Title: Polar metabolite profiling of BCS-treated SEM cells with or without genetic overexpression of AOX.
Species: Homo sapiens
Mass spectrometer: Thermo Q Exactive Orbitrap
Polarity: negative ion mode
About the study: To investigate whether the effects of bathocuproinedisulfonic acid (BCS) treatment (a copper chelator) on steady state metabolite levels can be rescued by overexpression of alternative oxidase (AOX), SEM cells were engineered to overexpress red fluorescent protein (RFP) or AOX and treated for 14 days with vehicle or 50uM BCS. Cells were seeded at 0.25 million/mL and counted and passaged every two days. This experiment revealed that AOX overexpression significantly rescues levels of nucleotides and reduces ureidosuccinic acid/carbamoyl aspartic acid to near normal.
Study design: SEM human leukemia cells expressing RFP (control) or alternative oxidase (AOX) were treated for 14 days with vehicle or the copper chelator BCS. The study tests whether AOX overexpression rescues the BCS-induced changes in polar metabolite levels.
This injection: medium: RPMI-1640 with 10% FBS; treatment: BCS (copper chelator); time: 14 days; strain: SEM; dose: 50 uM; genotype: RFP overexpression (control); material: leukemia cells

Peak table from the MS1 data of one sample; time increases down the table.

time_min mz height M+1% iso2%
8.83 141.092 8.6e4 - -
8.83 163.113 6.4e4 - -
8.83 164.035 5.7e4 - -
8.86 439.148 8.9e5 22 2
8.86 80.965 6.2e5 - -
8.86 199.170 5.0e5 - -
8.86 318.096 4.4e5 11 -
8.86 92.047 2.8e5 - -
8.86 341.073 2.3e5 - -
8.86 95.980 1.9e5 - -
8.86 256.095 1.8e5 - -
8.86 185.118 1.3e5 - -
8.86 113.061 9.8e4 - -
8.86 122.033 7.7e4 - -
8.86 335.079 7.4e4 - -
8.86 363.056 6.4e4 - -
8.86 292.072 6.1e4 - -
8.86 397.062 5.9e4 - -
8.86 229.083 5.8e4 - -
8.86 227.165 5.6e4 - -
8.87 349.059 8.7e5 11 -
8.88 119.035 9.5e5 - -
8.88 391.032 9.0e5 - -
8.88 348.062 2.7e5 - -
8.88 381.981 2.3e5 31 -
8.88 305.051 1.9e5 - -
8.88 339.057 1.7e5 - -
8.88 432.024 1.5e5 32 -
8.88 278.998 1.4e5 - -
8.88 286.919 1.4e5 - -
8.88 383.986 1.0e5 - -
8.88 331.555 8.6e4 - -
8.88 425.086 8.1e4 - -
8.88 347.043 8.1e4 - -
8.88 389.053 7.9e4 - -
8.88 461.074 7.6e4 - -
8.88 506.095 7.6e4 - -
8.88 327.033 7.5e4 - -
8.88 249.170 7.3e4 - -
8.88 409.008 7.2e4 - -
